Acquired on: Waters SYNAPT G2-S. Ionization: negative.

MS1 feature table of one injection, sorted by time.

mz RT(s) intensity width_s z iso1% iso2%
864.818 262 2.1e2 8 - - -
604.830 262 1.5e2 12 - - -
578.860 263 3.5e2 20 - - -
858.797 263 2.9e2 12 - - -
718.754 263 2.8e2 8 - - -
598.846 263 2.6e2 7 - - -
682.799 263 2.6e2 17 - - -
562.895 263 2.6e2 57 - - -
180.911 263 2.3e2 12 - - -
666.822 263 2.0e2 8 - - -
497.816 264 3.1e2 23 - - -
254.906 264 3.1e2 18 - - -
252.937 264 3.0e2 15 - - -
440.852 264 2.9e2 6 - - -
372.904 264 2.7e2 10 - - -
358.876 264 1.6e2 6 - - -
254.927 266 4.2e2 5 - - -
589.899 266 3.2e2 83 - - -
458.875 266 2.4e2 13 - - -
572.848 266 2.2e2 8 - - -
230.955 266 2.0e2 11 - - -
211.908 267 3.2e2 53 - - -
714.840 267 2.9e2 18 - - -
386.937 267 2.6e2 8 - - -
417.844 267 2.5e2 29 - - -
194.939 267 2.4e2 9 - - -
542.816 267 2.2e2 19 - - -
260.932 267 2.2e2 5 - - -
148.957 267 1.9e2 10 - - -
565.811 267 1.8e2 5 - - -
866.699 267 1.5e2 7 - - -
352.918 268 5.6e2 11 - - -
181.048 268 5.6e2 3 - - -
376.908 268 4.4e2 11 - - -
244.889 268 4.3e2 15 - - -
566.810 268 3.2e2 16 - - -
760.818 268 3.1e2 8 - - -
544.830 268 2.8e2 9 - - -
262.853 268 2.8e2 21 - - -
576.826 268 2.0e2 11 - - -
156.896 269 4.6e2 6 - - -
536.882 269 3.0e2 39 - - -
393.884 269 2.5e2 6 - - -
478.848 269 2.1e2 8 - - -
712.791 269 1.9e2 8 - - -
444.865 270 6.8e2 31 - - -
186.875 270 3.5e2 31 - - -
320.925 270 3.3e2 16 - - -
196.922 270 3.0e2 14 - - -
608.798 270 2.8e2 9 - - -
482.851 270 2.7e2 25 - - -
165.903 270 2.1e2 4 - - -
329.873 270 2.0e2 9 - - -
164.895 270 1.5e2 8 - - -
508.873 271 4.6e2 32 - - -
496.886 271 3.3e2 44 - - -
680.794 271 3.1e2 14 - - -
676.829 271 2.9e2 14 - - -
318.951 271 2.8e2 34 - - -
670.845 271 2.5e2 17 - - -
308.889 272 3.1e2 14 - - -
118.966 272 2.9e2 33 - - -
332.878 272 2.8e2 15 - - -
624.862 272 2.7e2 8 - - -
588.854 272 2.2e2 6 - - -
136.936 272 1.5e2 7 - - -
254.926 273 5.0e2 25 - - -
475.834 273 3.6e2 38 - - -
245.877 273 2.8e2 15 - - -
160.978 273 2.5e2 18 - - -
459.193 273 2.5e2 18 - - -
519.871 273 2.4e2 37 - - -
439.818 273 1.8e2 17 - - -
210.951 273 1.7e2 24 - - -
311.934 274 3.8e2 10 - - -
596.851 274 3.3e2 8 - - -
210.905 274 2.5e2 8 - - -
385.871 274 2.4e2 27 - - -
262.930 274 2.3e2 6 - - -
556.858 274 1.7e2 6 - - -
256.909 275 4.7e2 17 - - -
250.964 275 3.3e2 22 - - -
342.871 275 3.3e2 46 - - -
480.870 275 3.0e2 12 - - -
350.884 275 2.3e2 20 - - -
245.896 275 2.3e2 30 - - -
558.886 275 1.7e2 31 - - -
120.937 275 1.6e2 13 - - -
648.827 277 4.7e2 11 - - -
248.901 277 3.9e2 6 - - -
243.947 277 3.5e2 70 - - -
646.854 277 3.4e2 23 - - -
508.841 277 3.2e2 29 - - -
527.180 277 2.8e2 18 - - -
738.791 277 2.7e2 18 - - -
520.866 277 2.6e2 21 - - -
616.822 277 2.6e2 8 - - -
362.851 277 2.3e2 26 - - -
530.862 277 2.2e2 10 - - -
744.810 277 2.1e2 15 - - -
543.824 277 1.7e2 12 - - -
624.843 278 4.1e2 6 - - -
390.890 278 3.9e2 21 - - -
232.914 278 3.4e2 7 - - -
452.879 278 3.1e2 21 - - -
792.854 278 2.9e2 27 - - -
444.892 278 2.8e2 35 - - -
184.950 278 2.8e2 61 - - -
708.800 278 2.4e2 9 - - -
291.883 278 2.1e2 9 - - -
447.840 278 2.0e2 12 - - -
248.909 278 1.9e2 10 - - -
912.757 278 1.5e2 8 - - -
502.905 279 4.6e2 8 - - -
602.823 279 4.3e2 7 - - -
86.977 279 3.5e2 13 - - -
452.871 279 3.2e2 26 - - -
440.853 279 2.7e2 25 - - -
474.832 279 2.0e2 22 - - -
678.790 280 2.7e2 23 - - -
400.867 280 2.6e2 28 - - -
490.802 280 2.3e2 24 - - -
234.872 281 3.2e2 30 - - -
349.854 281 2.3e2 6 - - -
324.862 281 2.2e2 19 - - -
358.935 282 3.4e2 18 - - -
159.894 282 2.8e2 144 - - -
436.876 282 2.8e2 28 - - -
688.842 282 2.2e2 12 - - -
280.966 283 6.9e2 30 - - -
308.916 283 6.6e2 30 - - -
596.844 283 5.4e2 21 - - -
274.884 283 4.9e2 25 - - -
324.898 283 4.1e2 35 - - -
664.821 283 3.4e2 5 - - -
776.791 283 3.1e2 10 - - -
844.771 283 3.0e2 10 - - -
460.839 283 2.9e2 18 - - -
396.890 283 2.8e2 33 - - -
358.875 283 2.6e2 12 - - -
164.895 283 2.2e2 17 - - -
786.835 283 2.2e2 16 - - -
626.872 283 2.0e2 12 - - -
408.849 283 1.6e2 7 - - -
576.861 284 4.8e2 11 - - -
258.916 284 3.4e2 24 - - -
488.891 284 3.1e2 22 - - -
210.904 284 2.5e2 5 - - -
290.891 284 2.1e2 21 - - -
320.883 284 2.1e2 23 - - -
684.813 284 2.0e2 17 - - -
716.811 284 1.9e2 15 - - -
580.839 285 5.8e2 16 - - -
320.925 285 3.5e2 14 - - -
822.791 285 3.4e2 18 - - -
610.806 285 2.7e2 21 - - -
244.879 285 2.3e2 10 - - -
608.839 285 1.9e2 7 - - -
864.815 285 1.7e2 11 - - -
492.802 285 1.6e2 8 - - -
332.844 285 1.5e2 12 - - -
428.899 286 7.0e2 35 - - -
660.858 286 6.4e2 7 - - -
466.887 286 6.0e2 22 - - -
390.894 286 3.4e2 14 - - -
670.853 286 2.8e2 8 - - -
514.855 286 2.8e2 35 - - -
504.860 286 2.4e2 17 - - -
236.871 286 2.0e2 15 - - -
173.082 286 1.8e2 14 - - -
410.888 286 1.6e2 11 - - -
544.827 288 3.3e2 36 - - -
664.831 288 3.2e2 27 - - -
489.798 288 2.7e2 40 - - -
664.793 288 2.4e2 22 - - -
206.898 288 2.4e2 33 - - -
572.853 288 1.7e2 11 - - -
796.835 289 2.5e2 7 - - -
120.937 289 2.5e2 14 - - -
490.898 289 2.3e2 8 - - -
181.976 289 2.1e2 27 - - -
500.821 289 1.8e2 10 - - -
502.899 290 6.2e2 27 - - -
323.221 290 6.1e2 27 - - -
612.811 290 4.9e2 11 - - -
308.891 290 4.2e2 24 - - -
718.851 290 3.9e2 11 - - -
716.819 290 3.2e2 14 - - -
242.872 290 2.5e2 15 - - -
226.966 290 2.5e2 15 - - -
748.784 290 2.4e2 11 - - -
341.864 290 2.3e2 25 - - -
392.847 290 2.3e2 12 - - -
332.881 290 2.2e2 6 - - -
491.801 290 2.0e2 14 - - -
379.920 291 4.8e2 46 - - -
430.837 291 4.6e2 53 - - -
158.979 291 4.4e2 37 - - -
376.907 291 3.5e2 13 - - -
330.918 291 3.4e2 9 - - -
